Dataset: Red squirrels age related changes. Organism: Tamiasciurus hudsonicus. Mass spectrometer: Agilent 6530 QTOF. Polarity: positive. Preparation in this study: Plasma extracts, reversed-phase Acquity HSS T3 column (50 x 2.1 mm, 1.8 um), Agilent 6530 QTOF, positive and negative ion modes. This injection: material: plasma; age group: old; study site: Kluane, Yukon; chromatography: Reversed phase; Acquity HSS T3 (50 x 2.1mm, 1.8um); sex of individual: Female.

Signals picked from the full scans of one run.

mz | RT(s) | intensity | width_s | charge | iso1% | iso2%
880.567 | 1392 | 5.8e4 | 8 | 1 | 48 | -
295.263 | 1392 | 3.6e4 | 3 | 1 | 24 | -
367.336 | 1392 | 3.2e4 | 4 | 1 | 32 | -
834.584 | 1393 | 1.6e5 | 4 | 1 | 49 | -
802.562 | 1393 | 7.5e4 | 6 | - | - | -
791.562 | 1394 | 3.4e4 | 5 | - | - | -
824.549 | 1395 | 4.6e4 | 5 | 1 | 47 | -
803.564 | 1395 | 3.5e4 | 6 | - | - | -
796.549 | 1396 | 1.5e5 | 6 | 1 | 46 | -
756.552 | 1396 | 4.0e4 | 4 | 1 | 49 | 33
774.566 | 1396 | 2.3e5 | 4 | 1 | 45 | 13
788.546 | 1397 | 1.3e5 | 3 | 1 | 49 | -
810.529 | 1397 | 7.2e4 | 3 | 1 | 46 | -
338.342 | 1398 | 8.6e4 | 3 | 1 | 24 | 4
580.434 | 1398 | 4.6e4 | 4 | 1 | 32 | 9
428.771 | 1399 | 2.9e4 | 10 | 2 | 51 | -
818.590 | 1399 | 6.2e5 | 5 | 1 | 48 | 15
840.573 | 1399 | 2.7e5 | 5 | 1 | 49 | -
401.342 | 1400 | 1.7e5 | 3 | 1 | 28 | 5
800.576 | 1400 | 9.8e4 | 4 | 1 | 47 | -
423.323 | 1400 | 4.4e4 | 3 | 1 | 30 | 5
816.575 | 1403 | 1.1e6 | 7 | 1 | 50 | -
838.558 | 1403 | 2.9e5 | 12 | 1 | 48 | -
427.763 | 1404 | 4.7e4 | 11 | 2 | 47 | -
772.550 | 1405 | 3.0e5 | 8 | 1 | 45 | -
794.532 | 1405 | 8.3e4 | 9 | 1 | 43 | -
842.590 | 1407 | 1.4e5 | 11 | 1 | 48 | -
864.572 | 1407 | 8.8e4 | 4 | 1 | 51 | -
862.560 | 1408 | 3.3e4 | 4 | 1 | 52 | -
844.599 | 1409 | 6.1e4 | 7 | 1 | 47 | 31
866.586 | 1409 | 3.9e4 | 7 | 1 | 48 | 32
798.566 | 1409 | 2.3e5 | 7 | 1 | 47 | -
820.554 | 1410 | 9.6e4 | 7 | 1 | 50 | -
818.591 | 1413 | 2.1e5 | 5 | 1 | 47 | -
841.576 | 1413 | 5.9e4 | 5 | - | - | -
802.597 | 1415 | 4.4e5 | 5 | 1 | 48 | 14
824.579 | 1415 | 2.3e5 | 6 | 1 | 48 | -
784.583 | 1415 | 7.9e4 | 6 | 1 | 50 | 55
420.772 | 1415 | 4.4e4 | 5 | 2 | 48 | -
445.368 | 1416 | 3.5e4 | 3 | 1 | 35 | 6
